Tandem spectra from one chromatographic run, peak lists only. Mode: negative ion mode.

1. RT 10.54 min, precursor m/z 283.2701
283.2645|100,283.5555|1

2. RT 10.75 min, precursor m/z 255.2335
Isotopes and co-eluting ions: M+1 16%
255.2314|100

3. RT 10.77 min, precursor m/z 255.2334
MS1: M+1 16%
255.2332|100

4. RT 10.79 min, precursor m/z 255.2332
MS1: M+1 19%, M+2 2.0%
255.2107|4,255.2335|100

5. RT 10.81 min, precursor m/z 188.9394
126.9052|100

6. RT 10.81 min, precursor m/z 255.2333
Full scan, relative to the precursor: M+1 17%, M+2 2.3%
237.2233|5,255.2323|100

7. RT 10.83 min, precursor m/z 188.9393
126.9051|100

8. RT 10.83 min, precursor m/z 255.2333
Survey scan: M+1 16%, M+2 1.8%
255.2335|100

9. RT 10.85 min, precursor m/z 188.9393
126.9058|100

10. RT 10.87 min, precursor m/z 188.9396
126.9054|100,188.9416|14

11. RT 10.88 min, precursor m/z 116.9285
100.9257|68,116.9282|100

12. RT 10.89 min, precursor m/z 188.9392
114.9630|29,126.9052|100

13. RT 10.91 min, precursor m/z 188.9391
126.9048|100

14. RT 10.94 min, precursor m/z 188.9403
126.9060|100,188.9408|25

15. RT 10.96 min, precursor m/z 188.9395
126.9057|100

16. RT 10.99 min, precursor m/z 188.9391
114.9657|16,126.9049|100,188.9396|20

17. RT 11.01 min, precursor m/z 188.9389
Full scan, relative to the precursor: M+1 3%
126.9047|100,188.9392|40

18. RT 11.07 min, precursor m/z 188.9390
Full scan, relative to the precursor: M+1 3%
126.9058|100,188.9393|24

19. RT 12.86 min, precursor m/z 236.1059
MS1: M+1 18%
177.0913|100,192.1126|73

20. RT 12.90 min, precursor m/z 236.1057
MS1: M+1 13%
156.9415|100

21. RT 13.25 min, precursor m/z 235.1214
177.0934|100,220.1003|95

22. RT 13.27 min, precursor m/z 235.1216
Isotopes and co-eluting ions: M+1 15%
177.0917|97,218.0929|59,220.0983|100,235.1201|84

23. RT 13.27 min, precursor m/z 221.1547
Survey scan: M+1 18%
156.9400|29,182.9224|33,221.1562|100

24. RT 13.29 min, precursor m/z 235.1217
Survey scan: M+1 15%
177.0916|100

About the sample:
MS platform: Bruker timsTOF
Run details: run type: blank; year: no; season: no; fractiontype: no; chromatography: Reversed phase; Phenomenex Kinetex C18 (50 x 2.1mm,1.7um)
Study: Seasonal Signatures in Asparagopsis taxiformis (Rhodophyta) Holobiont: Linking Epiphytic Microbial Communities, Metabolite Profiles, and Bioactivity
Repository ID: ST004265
